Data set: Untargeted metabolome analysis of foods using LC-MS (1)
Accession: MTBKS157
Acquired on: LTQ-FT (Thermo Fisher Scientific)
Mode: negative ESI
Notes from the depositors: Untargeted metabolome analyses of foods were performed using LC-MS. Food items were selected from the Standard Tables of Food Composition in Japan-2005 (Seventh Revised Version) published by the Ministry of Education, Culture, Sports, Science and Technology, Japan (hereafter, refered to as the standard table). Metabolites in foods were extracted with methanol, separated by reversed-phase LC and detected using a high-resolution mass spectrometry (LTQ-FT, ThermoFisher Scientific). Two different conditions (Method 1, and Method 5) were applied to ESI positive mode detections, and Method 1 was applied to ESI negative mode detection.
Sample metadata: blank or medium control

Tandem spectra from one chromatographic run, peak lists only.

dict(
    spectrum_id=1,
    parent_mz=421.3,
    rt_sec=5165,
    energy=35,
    peaks={134.8: 143, 307.1: 77, 325.3: 275, 341.2: 161, 353.1: 87, 357.3: 263, 361.3: 55, 375.2: 237, 376.3: 107, 377.0: 201, 386.3: 52, 389.6: 185, 403.3: 999, 404.2: 68}
)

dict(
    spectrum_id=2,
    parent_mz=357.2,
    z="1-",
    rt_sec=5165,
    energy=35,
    peaks={340.4: 94, 341.3: 999, 343.2: 70}
)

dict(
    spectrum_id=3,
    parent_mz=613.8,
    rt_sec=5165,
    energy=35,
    peaks={271.8: 201, 444.3: 344, 478.8: 772, 481.7: 643, 567.2: 354, 595.2: 784, 599.6: 999}
)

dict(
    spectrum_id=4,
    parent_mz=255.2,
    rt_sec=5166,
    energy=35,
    peaks={155.3: 34, 169.1: 75, 183.3: 131, 193.2: 46, 195.3: 35, 211.2: 825, 227.2: 92, 237.2: 999, 239.1: 47, 240.4: 47}
)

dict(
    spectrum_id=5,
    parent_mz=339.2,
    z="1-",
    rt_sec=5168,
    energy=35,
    peaks={183.0: 342, 184.0: 41, 295.2: 50, 321.4: 999, 323.3: 256, 339.3: 36}
)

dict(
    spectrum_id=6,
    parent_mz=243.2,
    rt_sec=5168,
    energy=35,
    peaks={152.9: 46, 170.9: 77, 181.1: 391, 197.2: 521, 199.0: 287, 203.0: 54, 207.2: 181, 211.2: 31, 215.2: 90, 216.2: 37, 225.2: 999, 225.8: 217, 227.1: 338, 228.6: 54}
)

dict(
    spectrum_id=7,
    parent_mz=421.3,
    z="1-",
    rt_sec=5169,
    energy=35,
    peaks={153.1: 53, 227.4: 64, 257.5: 57, 269.2: 45, 321.1: 43, 325.4: 418, 339.4: 232, 341.4: 144, 357.3: 357, 359.6: 49, 374.9: 271, 377.1: 59, 403.2: 999, 404.2: 46}
)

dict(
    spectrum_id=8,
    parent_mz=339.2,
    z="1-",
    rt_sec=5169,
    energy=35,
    peaks={182.9: 54, 199.0: 57, 297.2: 197, 323.2: 999, 324.7: 33, 325.5: 140}
)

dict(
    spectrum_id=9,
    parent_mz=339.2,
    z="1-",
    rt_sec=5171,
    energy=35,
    peaks={170.0: 33, 183.1: 244, 184.0: 45, 295.4: 51, 321.3: 999, 322.1: 36, 323.3: 166}
)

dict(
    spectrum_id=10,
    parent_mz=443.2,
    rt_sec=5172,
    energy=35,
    peaks={259.3: 292, 307.5: 195, 311.3: 243, 337.2: 211, 353.3: 529, 387.5: 999, 389.4: 259, 397.2: 697, 398.2: 240, 399.4: 687, 407.3: 251, 424.7: 479, 425.4: 566, 426.4: 201}
)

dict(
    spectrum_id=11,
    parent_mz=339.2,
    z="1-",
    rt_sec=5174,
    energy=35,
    peaks={183.1: 261, 271.2: 75, 295.4: 67, 321.3: 999, 323.4: 235, 339.3: 46}
)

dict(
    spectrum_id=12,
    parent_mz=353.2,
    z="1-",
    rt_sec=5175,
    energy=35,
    peaks={259.2: 90, 309.3: 60, 325.4: 58, 335.3: 999, 336.4: 50, 337.4: 181}
)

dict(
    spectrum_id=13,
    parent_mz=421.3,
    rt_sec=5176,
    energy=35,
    peaks={255.6: 54, 279.9: 65, 321.4: 146, 325.3: 191, 331.0: 75, 339.3: 176, 341.2: 429, 343.3: 65, 353.9: 74, 357.3: 508, 375.3: 57, 377.3: 204, 403.3: 999, 405.3: 95}
)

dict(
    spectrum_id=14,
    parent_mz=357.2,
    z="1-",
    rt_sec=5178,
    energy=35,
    peaks={185.0: 42, 243.2: 31, 255.2: 41, 271.2: 45, 285.2: 63, 297.3: 46, 313.2: 57, 321.2: 37, 323.3: 86, 339.3: 999, 341.2: 126}
)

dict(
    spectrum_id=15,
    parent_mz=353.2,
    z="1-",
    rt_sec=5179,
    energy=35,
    peaks={183.1: 54, 259.2: 215, 295.3: 30, 309.2: 75, 311.2: 34, 335.3: 999, 337.3: 169}
)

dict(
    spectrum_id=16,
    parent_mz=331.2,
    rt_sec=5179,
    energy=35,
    peaks={106.9: 33, 251.4: 77, 269.4: 37, 287.1: 126, 295.3: 69, 297.0: 31, 313.2: 999}
)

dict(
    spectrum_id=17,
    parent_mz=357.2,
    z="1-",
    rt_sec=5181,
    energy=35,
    peaks={229.3: 45, 243.3: 31, 285.3: 50, 297.3: 39, 323.2: 84, 339.3: 999, 341.3: 175}
)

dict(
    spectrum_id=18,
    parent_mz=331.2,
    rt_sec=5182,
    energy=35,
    peaks={204.8: 46, 218.2: 44, 251.2: 86, 269.1: 41, 270.3: 30, 285.2: 171, 287.3: 151, 288.0: 66, 295.2: 120, 311.1: 48, 312.2: 31, 313.3: 999, 322.6: 44}
)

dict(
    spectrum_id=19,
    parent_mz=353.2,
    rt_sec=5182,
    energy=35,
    peaks={259.3: 126, 291.2: 43, 307.1: 38, 335.2: 999, 337.3: 198}
)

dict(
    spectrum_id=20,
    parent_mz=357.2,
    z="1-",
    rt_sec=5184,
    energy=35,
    peaks={229.1: 34, 243.2: 36, 257.2: 41, 285.3: 53, 299.3: 37, 313.0: 70, 315.2: 49, 323.3: 130, 339.3: 999, 341.2: 156}
)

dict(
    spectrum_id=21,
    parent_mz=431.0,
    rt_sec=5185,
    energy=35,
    peaks={132.2: 171, 168.9: 911, 273.2: 341, 281.1: 616, 323.2: 239, 342.8: 284, 384.3: 297, 386.4: 290, 387.5: 159, 395.3: 208, 412.5: 696, 413.3: 999, 415.2: 199, 430.9: 165}
)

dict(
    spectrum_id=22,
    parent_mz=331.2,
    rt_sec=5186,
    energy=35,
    peaks={197.3: 61, 253.4: 55, 263.2: 55, 269.2: 91, 271.2: 33, 285.1: 82, 287.2: 39, 288.3: 39, 295.4: 91, 305.5: 33, 312.5: 55, 313.4: 999, 315.2: 40}
)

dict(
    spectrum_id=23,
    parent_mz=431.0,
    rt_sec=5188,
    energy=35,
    peaks={144.9: 420, 168.9: 266, 280.8: 899, 284.0: 271, 340.5: 224, 341.4: 424, 343.2: 260, 368.0: 319, 371.1: 248, 385.0: 414, 386.3: 244, 395.6: 224, 396.3: 263, 413.4: 999}
)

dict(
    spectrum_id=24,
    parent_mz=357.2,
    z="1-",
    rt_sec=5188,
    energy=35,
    peaks={341.3: 999, 343.2: 35}
)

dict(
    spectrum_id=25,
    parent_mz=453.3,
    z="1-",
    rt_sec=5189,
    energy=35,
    peaks={407.4: 999, 409.4: 52, 435.2: 232, 436.1: 76}
)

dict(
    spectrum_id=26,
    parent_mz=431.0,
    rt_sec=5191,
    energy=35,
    peaks={148.8: 107, 168.8: 725, 171.1: 102, 261.0: 180, 281.3: 209, 283.2: 503, 357.5: 138, 359.2: 265, 368.5: 111, 385.3: 219, 411.1: 290, 412.2: 453, 413.2: 999, 415.6: 90}
)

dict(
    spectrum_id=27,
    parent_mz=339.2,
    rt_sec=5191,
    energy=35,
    peaks={183.0: 314, 183.9: 37, 197.2: 33, 295.3: 50, 321.3: 999, 323.3: 255}
)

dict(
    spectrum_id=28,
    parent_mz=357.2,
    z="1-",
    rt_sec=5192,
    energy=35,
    peaks={316.4: 31, 341.3: 999, 343.3: 59}
)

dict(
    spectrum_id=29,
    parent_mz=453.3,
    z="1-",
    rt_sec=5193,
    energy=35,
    peaks={407.3: 999, 409.8: 34, 417.4: 37, 435.1: 199, 436.0: 68}
)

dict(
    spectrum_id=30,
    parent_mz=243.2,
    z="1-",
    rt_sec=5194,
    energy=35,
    peaks={111.2: 57, 127.0: 102, 154.9: 116, 181.1: 168, 182.7: 34, 194.9: 38, 197.1: 592, 199.2: 216, 203.2: 69, 225.2: 999, 226.0: 280, 227.1: 206, 243.0: 34}
)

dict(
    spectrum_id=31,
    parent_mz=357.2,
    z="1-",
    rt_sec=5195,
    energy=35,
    peaks={340.6: 52, 341.3: 999, 343.3: 54}
)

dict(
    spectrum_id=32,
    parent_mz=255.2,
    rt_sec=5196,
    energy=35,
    peaks={82.8: 64, 97.0: 35, 141.1: 35, 153.0: 58, 154.9: 76, 171.2: 125, 183.2: 70, 195.1: 32, 211.2: 858, 227.1: 37, 237.2: 999, 238.3: 45}
)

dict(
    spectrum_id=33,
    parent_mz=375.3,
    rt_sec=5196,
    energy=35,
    peaks={211.2: 59, 253.3: 112, 279.0: 68, 285.4: 109, 306.9: 116, 312.9: 45, 323.3: 65, 334.2: 67, 339.1: 110, 341.2: 45, 343.4: 246, 356.8: 135, 357.4: 999, 359.2: 249}
)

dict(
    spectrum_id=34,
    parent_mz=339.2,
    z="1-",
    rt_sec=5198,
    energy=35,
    peaks={169.9: 32, 182.9: 364, 197.0: 60, 295.3: 129, 321.3: 999, 323.3: 195, 339.4: 46}
)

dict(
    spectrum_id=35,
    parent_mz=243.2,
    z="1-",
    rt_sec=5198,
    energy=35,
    peaks={147.0: 40, 149.1: 43, 170.9: 58, 178.4: 41, 181.2: 346, 183.2: 129, 197.2: 999, 199.2: 444, 213.0: 74, 215.1: 87, 223.0: 50, 225.1: 833, 225.9: 515, 227.0: 442}
)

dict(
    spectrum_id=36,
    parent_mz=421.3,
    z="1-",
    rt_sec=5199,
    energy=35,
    peaks={134.8: 117, 277.0: 91, 325.3: 327, 339.4: 354, 341.1: 112, 351.2: 106, 357.4: 704, 359.5: 385, 376.8: 269, 378.3: 101, 385.3: 243, 390.7: 125, 403.1: 999, 404.0: 173}
)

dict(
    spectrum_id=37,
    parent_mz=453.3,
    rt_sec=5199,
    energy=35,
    peaks={407.5: 999, 434.4: 33, 435.3: 259}
)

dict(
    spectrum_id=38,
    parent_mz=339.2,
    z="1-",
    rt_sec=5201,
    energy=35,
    peaks={183.0: 324, 184.1: 65, 193.3: 36, 227.1: 38, 245.4: 38, 275.4: 31, 295.2: 37, 321.3: 999, 323.4: 242, 339.5: 60}
)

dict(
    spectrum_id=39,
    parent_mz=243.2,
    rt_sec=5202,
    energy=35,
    peaks={74.8: 51, 92.9: 104, 141.0: 39, 168.9: 68, 181.1: 156, 183.2: 104, 184.8: 82, 197.2: 490, 199.1: 381, 207.0: 66, 215.2: 69, 225.1: 999, 225.9: 94, 227.2: 66}
)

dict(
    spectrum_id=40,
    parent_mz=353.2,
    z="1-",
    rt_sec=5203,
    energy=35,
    peaks={259.3: 140, 285.2: 31, 335.4: 999, 336.2: 42, 337.2: 172}
)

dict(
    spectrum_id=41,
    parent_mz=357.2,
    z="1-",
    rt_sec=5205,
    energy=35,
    peaks={201.2: 32, 229.2: 36, 271.4: 32, 285.2: 37, 297.4: 37, 299.3: 43, 313.1: 41, 323.3: 62, 339.3: 999, 341.2: 149}
)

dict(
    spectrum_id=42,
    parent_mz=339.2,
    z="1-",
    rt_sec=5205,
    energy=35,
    peaks={183.0: 374, 295.3: 49, 321.2: 999, 323.3: 337, 339.4: 38}
)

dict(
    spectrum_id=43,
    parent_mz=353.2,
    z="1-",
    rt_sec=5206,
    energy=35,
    peaks={259.3: 147, 335.3: 999, 337.3: 209}
)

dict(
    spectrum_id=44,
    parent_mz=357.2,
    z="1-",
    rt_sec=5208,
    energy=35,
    peaks={199.2: 47, 285.3: 72, 297.3: 47, 311.1: 31, 313.3: 33, 315.3: 37, 323.3: 75, 339.2: 999, 341.2: 221}
)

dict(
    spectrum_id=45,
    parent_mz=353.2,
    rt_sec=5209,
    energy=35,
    peaks={183.1: 41, 259.3: 142, 309.1: 42, 335.3: 999, 337.3: 155}
)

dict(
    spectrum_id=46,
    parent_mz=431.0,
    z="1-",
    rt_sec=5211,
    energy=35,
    peaks={169.0: 796, 231.1: 86, 281.1: 999, 339.5: 141, 340.4: 69, 341.2: 81, 367.2: 90, 375.3: 40, 385.0: 70, 392.7: 46, 395.3: 75, 412.3: 50, 413.3: 159, 431.3: 63}
)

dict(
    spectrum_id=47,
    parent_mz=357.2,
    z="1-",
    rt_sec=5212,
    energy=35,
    peaks={229.1: 57, 255.2: 40, 257.1: 35, 271.3: 40, 297.2: 32, 299.3: 72, 311.1: 42, 313.3: 44, 315.5: 43, 323.3: 102, 339.3: 999, 340.2: 31, 341.2: 143}
)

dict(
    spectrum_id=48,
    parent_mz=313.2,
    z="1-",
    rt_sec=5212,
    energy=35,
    peaks={183.1: 67, 185.0: 97, 197.3: 317, 199.1: 124, 211.3: 85, 213.3: 86, 249.4: 75, 251.2: 90, 253.4: 229, 267.1: 68, 269.3: 224, 295.3: 999, 296.3: 64, 297.3: 115}
)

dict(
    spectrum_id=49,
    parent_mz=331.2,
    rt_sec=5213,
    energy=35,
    peaks={187.1: 50, 197.2: 32, 251.3: 184, 253.6: 46, 263.1: 32, 269.1: 72, 285.3: 53, 287.6: 43, 295.0: 67, 313.3: 999, 331.6: 47}
)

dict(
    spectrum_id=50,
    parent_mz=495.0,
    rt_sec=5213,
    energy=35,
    peaks={431.1: 999, 449.3: 38, 476.2: 92, 477.3: 44}
)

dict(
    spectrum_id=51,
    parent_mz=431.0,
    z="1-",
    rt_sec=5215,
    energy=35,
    peaks={169.0: 831, 230.9: 214, 264.1: 55, 265.1: 88, 281.1: 999, 331.2: 146, 342.3: 39, 364.2: 43, 375.7: 61, 386.6: 58, 388.1: 75, 411.2: 105, 412.5: 108, 413.3: 193}
)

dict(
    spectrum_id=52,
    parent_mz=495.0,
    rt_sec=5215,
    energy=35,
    peaks={431.1: 999, 476.5: 51, 477.4: 34}
)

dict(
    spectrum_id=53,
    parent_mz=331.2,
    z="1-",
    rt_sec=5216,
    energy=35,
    peaks={235.0: 55, 251.2: 39, 253.3: 119, 259.0: 52, 268.2: 91, 269.3: 77, 285.1: 182, 286.2: 38, 295.2: 93, 303.4: 33, 313.3: 999}
)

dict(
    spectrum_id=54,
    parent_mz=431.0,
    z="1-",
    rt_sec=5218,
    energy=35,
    peaks={169.0: 999, 170.0: 60, 230.9: 127, 267.1: 42, 281.1: 954, 339.2: 65, 341.3: 43, 368.0: 56, 377.4: 35, 387.5: 52, 412.2: 99, 413.3: 154, 415.5: 61, 431.2: 71}
)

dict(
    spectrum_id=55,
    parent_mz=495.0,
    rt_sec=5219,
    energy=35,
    peaks={431.0: 999, 451.2: 33, 476.1: 82, 477.2: 85}
)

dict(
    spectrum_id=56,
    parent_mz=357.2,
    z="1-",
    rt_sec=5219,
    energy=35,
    peaks={341.3: 999, 343.2: 72}
)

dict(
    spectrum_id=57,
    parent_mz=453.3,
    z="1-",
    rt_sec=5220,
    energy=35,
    peaks={367.2: 39, 407.4: 999, 409.0: 53, 409.6: 46, 435.0: 114, 436.0: 71}
)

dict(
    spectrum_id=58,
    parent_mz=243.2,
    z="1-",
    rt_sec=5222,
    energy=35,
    peaks={123.0: 64, 125.0: 79, 141.2: 159, 169.3: 57, 181.1: 143, 197.3: 123, 198.9: 699, 199.6: 130, 207.2: 54, 215.1: 45, 225.1: 999, 225.9: 176, 227.0: 319, 227.9: 44}
)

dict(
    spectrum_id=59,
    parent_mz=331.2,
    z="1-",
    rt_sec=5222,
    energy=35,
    peaks={251.3: 74, 253.4: 53, 268.1: 94, 269.4: 49, 295.1: 77, 297.2: 43, 311.1: 36, 313.4: 999}
)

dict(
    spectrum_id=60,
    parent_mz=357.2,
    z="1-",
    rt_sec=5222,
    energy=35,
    peaks={340.7: 135, 341.4: 999, 343.3: 57}
)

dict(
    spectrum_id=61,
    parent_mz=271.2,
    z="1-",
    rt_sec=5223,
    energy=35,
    peaks={92.7: 38, 157.2: 38, 199.1: 66, 209.0: 38, 211.3: 45, 213.2: 78, 225.2: 740, 227.2: 148, 228.7: 34, 235.6: 88, 251.1: 57, 253.2: 999, 254.6: 54, 255.3: 94}
)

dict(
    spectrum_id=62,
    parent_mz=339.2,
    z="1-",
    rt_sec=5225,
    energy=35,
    peaks={183.0: 389, 184.0: 61, 197.0: 30, 257.3: 33, 275.3: 37, 293.2: 37, 295.4: 66, 321.3: 999, 322.8: 39, 323.4: 319, 339.4: 62}
)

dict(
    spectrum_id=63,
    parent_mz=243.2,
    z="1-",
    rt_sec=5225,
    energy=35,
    peaks={86.9: 72, 129.1: 54, 175.0: 116, 181.1: 89, 197.1: 691, 198.1: 47, 199.1: 442, 206.8: 88, 211.1: 77, 211.8: 77, 213.3: 140, 223.2: 58, 225.3: 999, 227.1: 147}
)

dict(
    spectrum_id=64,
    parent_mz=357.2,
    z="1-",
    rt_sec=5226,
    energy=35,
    peaks={315.2: 32, 341.3: 999, 343.3: 69}
)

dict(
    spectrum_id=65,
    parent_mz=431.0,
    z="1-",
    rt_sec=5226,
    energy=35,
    peaks={169.0: 999, 170.1: 274, 281.0: 617, 281.9: 556, 339.1: 228, 347.4: 146, 369.7: 234, 386.2: 190, 388.2: 158, 395.6: 144, 413.2: 665, 414.1: 674, 415.0: 140, 431.2: 417}
)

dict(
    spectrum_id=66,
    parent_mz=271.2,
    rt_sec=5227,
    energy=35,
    peaks={92.7: 60, 177.1: 66, 199.5: 43, 225.2: 277, 226.9: 259, 228.9: 58, 251.2: 54, 253.2: 999, 254.1: 46, 255.2: 113}
)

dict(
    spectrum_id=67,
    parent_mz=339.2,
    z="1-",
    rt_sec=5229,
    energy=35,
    peaks={183.0: 307, 184.0: 54, 275.2: 43, 295.2: 97, 321.3: 999, 323.3: 253}
)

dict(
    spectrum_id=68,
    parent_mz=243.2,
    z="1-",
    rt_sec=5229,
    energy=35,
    peaks={92.9: 61, 171.1: 99, 174.9: 65, 180.9: 100, 182.3: 90, 197.2: 341, 198.5: 85, 199.1: 139, 200.9: 45, 209.2: 47, 215.0: 45, 225.1: 999, 226.0: 227, 227.1: 447}
)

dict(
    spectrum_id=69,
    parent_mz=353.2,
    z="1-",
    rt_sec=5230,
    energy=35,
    peaks={259.3: 96, 291.3: 41, 335.3: 999, 337.3: 252}
)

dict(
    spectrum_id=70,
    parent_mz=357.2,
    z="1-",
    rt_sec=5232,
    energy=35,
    peaks={171.2: 49, 215.2: 33, 271.1: 37, 285.4: 40, 297.3: 61, 299.3: 73, 311.2: 33, 323.5: 72, 339.3: 999, 341.5: 82}
)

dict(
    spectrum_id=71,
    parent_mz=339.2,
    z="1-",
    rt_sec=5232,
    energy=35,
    peaks={170.0: 59, 183.0: 463, 197.1: 42, 198.0: 31, 225.1: 31, 271.3: 35, 295.3: 60, 321.3: 999, 322.2: 60, 323.2: 330}
)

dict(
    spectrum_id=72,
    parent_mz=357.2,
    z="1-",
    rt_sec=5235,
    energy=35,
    peaks={215.2: 34, 229.2: 69, 257.2: 36, 271.3: 43, 285.3: 31, 311.2: 30, 315.4: 41, 321.5: 38, 323.3: 95, 338.6: 72, 339.3: 999, 341.4: 206}
)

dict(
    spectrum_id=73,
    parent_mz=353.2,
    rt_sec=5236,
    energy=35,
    peaks={259.3: 132, 283.4: 33, 307.2: 32, 309.3: 33, 317.4: 36, 325.3: 35, 333.2: 40, 335.3: 999, 336.2: 31, 337.2: 222}
)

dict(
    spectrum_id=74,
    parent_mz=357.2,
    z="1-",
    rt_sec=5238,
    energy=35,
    peaks={271.1: 46, 285.4: 35, 297.3: 40, 299.3: 35, 313.3: 49, 323.3: 56, 339.2: 999, 341.4: 167}
)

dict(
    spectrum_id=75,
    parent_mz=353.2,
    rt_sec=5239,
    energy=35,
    peaks={259.2: 104, 277.1: 31, 309.3: 60, 317.2: 34, 335.3: 999, 337.3: 159}
)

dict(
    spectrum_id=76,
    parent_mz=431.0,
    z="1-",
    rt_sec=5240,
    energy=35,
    peaks={165.7: 202, 169.0: 999, 170.1: 384, 231.0: 140, 281.0: 688, 282.2: 302, 332.2: 129, 341.2: 132, 368.2: 196, 387.0: 352, 388.5: 156, 395.4: 148, 413.3: 402, 431.0: 185}
)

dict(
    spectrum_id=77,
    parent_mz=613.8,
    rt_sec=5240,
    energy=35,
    peaks={241.3: 244, 407.6: 173, 411.2: 85, 425.5: 111, 485.3: 73, 521.6: 180, 528.8: 144, 565.2: 210, 569.2: 469, 570.0: 150, 578.3: 109, 581.4: 74, 585.2: 105, 595.2: 999}
)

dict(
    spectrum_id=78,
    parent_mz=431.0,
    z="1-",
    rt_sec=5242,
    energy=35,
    peaks={169.0: 960, 231.0: 207, 281.1: 999, 339.5: 83, 341.1: 78, 342.1: 39, 343.2: 54, 370.3: 70, 386.4: 38, 387.4: 50, 412.7: 121, 413.4: 162, 415.3: 47, 430.8: 66}
)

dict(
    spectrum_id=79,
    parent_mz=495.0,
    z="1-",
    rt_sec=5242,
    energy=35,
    peaks={431.1: 999, 451.4: 37, 476.3: 49, 477.3: 34}
)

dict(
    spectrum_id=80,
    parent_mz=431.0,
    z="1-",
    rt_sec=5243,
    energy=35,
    peaks={146.0: 118, 169.0: 999, 231.7: 161, 235.2: 112, 281.3: 254, 281.9: 346, 283.1: 215, 325.3: 335, 339.3: 187, 341.3: 131, 396.2: 139, 403.3: 300, 413.2: 426, 413.9: 320}
)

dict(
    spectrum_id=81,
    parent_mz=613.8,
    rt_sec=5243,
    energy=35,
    peaks={261.5: 370, 411.2: 510, 473.4: 296, 531.2: 277, 540.0: 271, 546.2: 249, 567.3: 622, 567.9: 470, 569.2: 301, 575.0: 562, 581.9: 502, 595.4: 999, 596.6: 274, 613.8: 617}
)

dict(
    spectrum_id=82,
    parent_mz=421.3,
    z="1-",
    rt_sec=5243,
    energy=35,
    peaks={152.9: 186, 155.0: 167, 215.1: 175, 321.2: 129, 323.4: 276, 325.4: 380, 339.5: 202, 357.2: 857, 375.0: 633, 375.9: 121, 385.3: 158, 402.7: 150, 403.3: 999, 419.0: 177}
)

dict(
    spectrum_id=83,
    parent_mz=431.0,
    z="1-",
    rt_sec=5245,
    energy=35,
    peaks={169.0: 999, 230.9: 95, 281.0: 894, 282.0: 47, 301.1: 49, 312.3: 40, 384.1: 70, 385.2: 50, 386.4: 76, 387.4: 71, 399.3: 48, 412.4: 181, 413.3: 278, 415.4: 52}
)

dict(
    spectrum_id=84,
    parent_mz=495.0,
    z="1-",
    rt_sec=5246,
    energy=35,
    peaks={431.1: 999, 476.7: 45, 477.4: 32}
)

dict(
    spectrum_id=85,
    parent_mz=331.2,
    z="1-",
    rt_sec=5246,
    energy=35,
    peaks={234.7: 60, 235.3: 69, 237.4: 43, 251.3: 100, 253.5: 91, 268.1: 305, 269.4: 59, 285.1: 64, 287.0: 78, 289.3: 44, 295.3: 176, 301.1: 39, 313.2: 999, 315.4: 49}
)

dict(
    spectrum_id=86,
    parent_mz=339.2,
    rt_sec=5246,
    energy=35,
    peaks={183.0: 410, 184.1: 54, 271.3: 46, 295.0: 59, 321.2: 999, 322.0: 38, 323.4: 365}
)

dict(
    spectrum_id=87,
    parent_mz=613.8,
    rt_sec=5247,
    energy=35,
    peaks={297.9: 158, 371.5: 384, 462.3: 447, 551.4: 143, 567.5: 369, 569.1: 237, 573.6: 177, 576.8: 155, 578.0: 292, 579.3: 235, 591.2: 146, 595.3: 141, 596.2: 999, 611.7: 161}
)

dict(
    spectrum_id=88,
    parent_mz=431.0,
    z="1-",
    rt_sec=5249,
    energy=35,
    peaks={168.9: 996, 219.1: 82, 281.1: 999, 282.7: 39, 302.3: 59, 327.0: 56, 331.2: 42, 367.0: 31, 369.4: 36, 386.7: 59, 412.5: 103, 413.3: 226, 415.5: 65}
)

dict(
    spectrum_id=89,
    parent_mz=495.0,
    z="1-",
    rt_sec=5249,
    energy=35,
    peaks={431.1: 999, 476.4: 54, 477.4: 40}
)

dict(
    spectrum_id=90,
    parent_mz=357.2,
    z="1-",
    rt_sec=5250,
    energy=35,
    peaks={341.3: 999, 342.3: 56, 343.3: 86}
)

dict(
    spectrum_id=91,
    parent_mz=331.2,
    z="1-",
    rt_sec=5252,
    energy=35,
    peaks={197.3: 40, 251.4: 68, 253.2: 102, 257.3: 41, 267.2: 37, 269.2: 72, 283.2: 35, 285.3: 64, 287.1: 45, 295.4: 73, 299.4: 31, 313.3: 999, 315.2: 47}
)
